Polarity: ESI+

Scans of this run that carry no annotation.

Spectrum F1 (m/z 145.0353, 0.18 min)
dominant [> 70 %]: 84.9598
minor [10–30 %]: 102.9703,120.9809,121.9662,122.0193
trace [≤ 10 %]: 56.9653

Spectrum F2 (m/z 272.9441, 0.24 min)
dominant [> 70 %]: 90.9767
minor [10–30 %]: 214.0064
trace [≤ 10 %]: 70.0654,80.9480,84.0810,114.0663,183.1129,204.9570,206.0455,213.1239

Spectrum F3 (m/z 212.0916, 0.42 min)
dominant [> 70 %]: 212.0891
major [30–70 %]: 70.0654,84.0809,87.0441,126.0550,194.0802
minor [10–30 %]: 136.0758,152.0708,166.0858,193.0971

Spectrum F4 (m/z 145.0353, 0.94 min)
dominant [> 70 %]: 84.9598
major [30–70 %]: 122.0193
minor [10–30 %]: 102.9703,120.9809
trace [≤ 10 %]: 86.0965,98.0601,99.0441,121.9663

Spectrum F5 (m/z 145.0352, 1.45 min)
dominant [> 70 %]: 84.9598
major [30–70 %]: 122.0193
minor [10–30 %]: 102.9703,120.9809
trace [≤ 10 %]: 56.9653,97.0077,99.0441,121.9661

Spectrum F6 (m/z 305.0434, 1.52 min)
dominant [> 70 %]: 264.0176,282.0283
minor [10–30 %]: 238.0399
trace [≤ 10 %]: 84.0810,86.0966,223.9852,256.0493,283.0316

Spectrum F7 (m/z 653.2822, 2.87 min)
dominant [> 70 %]: 311.1385,452.2183
major [30–70 %]: 164.0707
minor [10–30 %]: 140.0706,166.0864,312.1450,313.1524,337.1182,338.1248,453.2215

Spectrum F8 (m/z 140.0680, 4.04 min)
dominant [> 70 %]: 56.9653,140.0683
major [30–70 %]: 74.0967
trace [≤ 10 %]: 97.9915,111.9687,114.0893,116.0020,116.9647,116.9734

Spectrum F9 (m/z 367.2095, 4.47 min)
dominant [> 70 %]: 367.2090
trace [≤ 10 %]: 74.0716,91.0540,95.0855,107.0858,145.1016,149.0961,159.1168,331.1908,350.2737

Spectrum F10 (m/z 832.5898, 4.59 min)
dominant [> 70 %]: 353.2479
major [30–70 %]: 335.2375,354.2517,371.2588,389.2695
minor [10–30 %]: 271.1697,355.2636,372.2615,373.2739,390.2731

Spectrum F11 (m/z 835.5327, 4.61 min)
dominant [> 70 %]: 429.2615
minor [10–30 %]: 86.0965,427.2427,430.2671

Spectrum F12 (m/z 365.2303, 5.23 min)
dominant [> 70 %]: 365.2283
trace [≤ 10 %]: 63.8984,72.0811,81.0704,95.0852,121.1014,190.9715

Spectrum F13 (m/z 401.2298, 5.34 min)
dominant [> 70 %]: 401.2300
minor [10–30 %]: 84.0809,95.0854
trace [≤ 10 %]: 81.0700,107.0859,131.0857,207.9949

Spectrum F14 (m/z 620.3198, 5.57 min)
dominant [> 70 %]: 230.0427
minor [10–30 %]: 413.2673,620.3213
trace [≤ 10 %]: 148.0040

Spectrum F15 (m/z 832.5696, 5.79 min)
dominant [> 70 %]: 299.2577
minor [10–30 %]: 62.0605,300.2615,422.2668,440.2770
trace [≤ 10 %]: 268.2630,379.2238

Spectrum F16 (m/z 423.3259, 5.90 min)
dominant [> 70 %]: 145.1012,177.1639
major [30–70 %]: 95.0855,109.1012,119.0855,121.1013,173.1327,187.1485,201.1636,423.3227

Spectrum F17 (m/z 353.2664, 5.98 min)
dominant [> 70 %]: 353.2664
minor [10–30 %]: 103.0754
trace [≤ 10 %]: 80.9480,90.9767,324.6659

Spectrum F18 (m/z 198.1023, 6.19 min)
dominant [> 70 %]: 198.1026
minor [10–30 %]: 62.9821,74.0966,115.9642,125.0023,126.9557,133.9751,144.9658,158.1540
trace [≤ 10 %]: 91.1081

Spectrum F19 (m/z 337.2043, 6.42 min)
dominant [> 70 %]: 337.2049
minor [10–30 %]: 319.1947
trace [≤ 10 %]: 61.9604,95.0856,165.0914

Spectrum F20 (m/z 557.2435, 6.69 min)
dominant [> 70 %]: 421.2697
major [30–70 %]: 90.9766,489.2530
trace [≤ 10 %]: 89.0600,151.0758,180.9082,422.2710,480.9179,527.6644,557.2421

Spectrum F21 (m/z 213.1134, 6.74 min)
dominant [> 70 %]: 213.1138
major [30–70 %]: 88.0758
minor [10–30 %]: 82.9451,88.9528
trace [≤ 10 %]: 149.9411

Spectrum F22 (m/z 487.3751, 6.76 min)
dominant [> 70 %]: 90.9765,337.2710
major [30–70 %]: 220.9351
minor [10–30 %]: 69.0231,150.0982,165.0918,338.2739,350.8895

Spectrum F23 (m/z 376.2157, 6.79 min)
dominant [> 70 %]: 353.2003
major [30–70 %]: 335.1888
minor [10–30 %]: 90.9766,253.1099,269.1062
trace [≤ 10 %]: 91.9232,151.0757,239.0952,323.1871,354.2032

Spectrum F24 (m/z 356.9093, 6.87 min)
dominant [> 70 %]: 90.9767
major [30–70 %]: 220.9348
minor [10–30 %]: 288.9217

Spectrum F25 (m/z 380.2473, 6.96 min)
dominant [> 70 %]: 244.1328,339.2216
major [30–70 %]: 321.2104,357.2329
trace [≤ 10 %]: 90.9768,123.0439,158.9645,201.1148,216.1025,361.2753

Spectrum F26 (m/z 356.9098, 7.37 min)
dominant [> 70 %]: 90.9767
major [30–70 %]: 220.9348
minor [10–30 %]: 288.9217

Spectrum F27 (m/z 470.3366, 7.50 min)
dominant [> 70 %]: 470.3369
major [30–70 %]: 321.2768
trace [≤ 10 %]: 90.9767,129.9873,213.0893,322.2800,456.2740

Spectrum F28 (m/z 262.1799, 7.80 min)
dominant [> 70 %]: 90.9770,262.1798
minor [10–30 %]: 58.0657,80.9483
trace [≤ 10 %]: 85.9621,245.1532

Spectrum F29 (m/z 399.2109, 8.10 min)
dominant [> 70 %]: 399.2111
major [30–70 %]: 57.0704
trace [≤ 10 %]: 99.9614,100.0754,156.1382,199.0734,238.7915,243.0734,245.2500

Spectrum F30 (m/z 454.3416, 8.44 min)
dominant [> 70 %]: 454.3419
minor [10–30 %]: 172.0497
trace [≤ 10 %]: 90.9767,152.0410,262.3101

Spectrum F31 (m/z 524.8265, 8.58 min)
dominant [> 70 %]: 184.8888,252.8759
major [30–70 %]: 320.8636
trace [≤ 10 %]: 54.9996,70.0559,78.9780,116.9964,135.8550,144.0600

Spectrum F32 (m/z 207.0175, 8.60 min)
dominant [> 70 %]: 165.1138
major [30–70 %]: 115.9641
minor [10–30 %]: 124.0870,133.9747,148.0870,166.0979
trace [≤ 10 %]: 65.0167,80.9481,83.0603,84.9596
